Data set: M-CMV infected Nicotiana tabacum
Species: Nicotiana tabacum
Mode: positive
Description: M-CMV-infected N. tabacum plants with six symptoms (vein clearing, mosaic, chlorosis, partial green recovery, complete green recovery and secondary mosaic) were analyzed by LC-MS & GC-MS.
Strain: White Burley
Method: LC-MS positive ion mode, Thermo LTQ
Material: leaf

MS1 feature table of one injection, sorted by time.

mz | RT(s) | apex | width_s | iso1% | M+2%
612.2 | 159 | 9.9e3 | 3 | 39 | -
412.3 | 159 | 9.3e3 | 4 | - | -
535.6 | 159 | 9.0e3 | 5 | - | -
434.1 | 160 | 4.7e4 | 2 | 28 | -
575.3 | 160 | 1.7e4 | 4 | - | -
834.1 | 160 | 1.5e4 | 2 | - | -
590.2 | 160 | 1.5e4 | 2 | - | -
576.4 | 160 | 1.3e4 | 4 | - | -
245.2 | 160 | 1.1e4 | 4 | - | -
595.4 | 160 | 8.6e3 | 3 | - | -
591.3 | 160 | 3.4e4 | 2 | - | -
82.8 | 160 | 3.3e4 | 3 | - | -
385.4 | 160 | 3.2e4 | 3 | - | -
110.1 | 160 | 3.1e4 | 2 | - | -
258.1 | 160 | 2.8e4 | 2 | - | -
413.2 | 160 | 2.5e4 | 2 | - | -
453.7 | 160 | 2.3e4 | 2 | 38 | -
388.3 | 160 | 1.3e4 | 5 | - | -
608.2 | 160 | 1.3e4 | 3 | - | -
629.3 | 160 | 1.2e4 | 2 | - | -
609.2 | 160 | 3.8e4 | 2 | 37 | -
605.4 | 160 | 3.2e4 | 2 | - | -
499.0 | 160 | 2.3e4 | 4 | - | -
611.2 | 160 | 2.3e4 | 1 | - | -
384.3 | 160 | 1.8e4 | 6 | - | -
422.2 | 160 | 1.7e4 | 2 | - | -
574.7 | 160 | 1.6e4 | 1 | - | -
593.3 | 160 | 1.4e4 | 2 | 53 | -
433.2 | 160 | 1.3e4 | 1 | - | -
394.4 | 160 | 1.2e4 | 3 | - | -
423.3 | 160 | 1.1e4 | 3 | - | -
257.3 | 160 | 1.1e4 | 2 | - | -
424.3 | 160 | 9.9e3 | 2 | - | -
333.2 | 161 | 5.0e4 | 2 | - | -
386.3 | 161 | 2.6e4 | 2 | - | -
387.3 | 161 | 2.0e4 | 4 | - | -
316.1 | 161 | 1.7e4 | 4 | - | -
458.2 | 161 | 1.5e4 | 4 | 46 | -
456.4 | 161 | 1.4e4 | 3 | - | -
485.0 | 161 | 1.3e4 | 2 | - | -
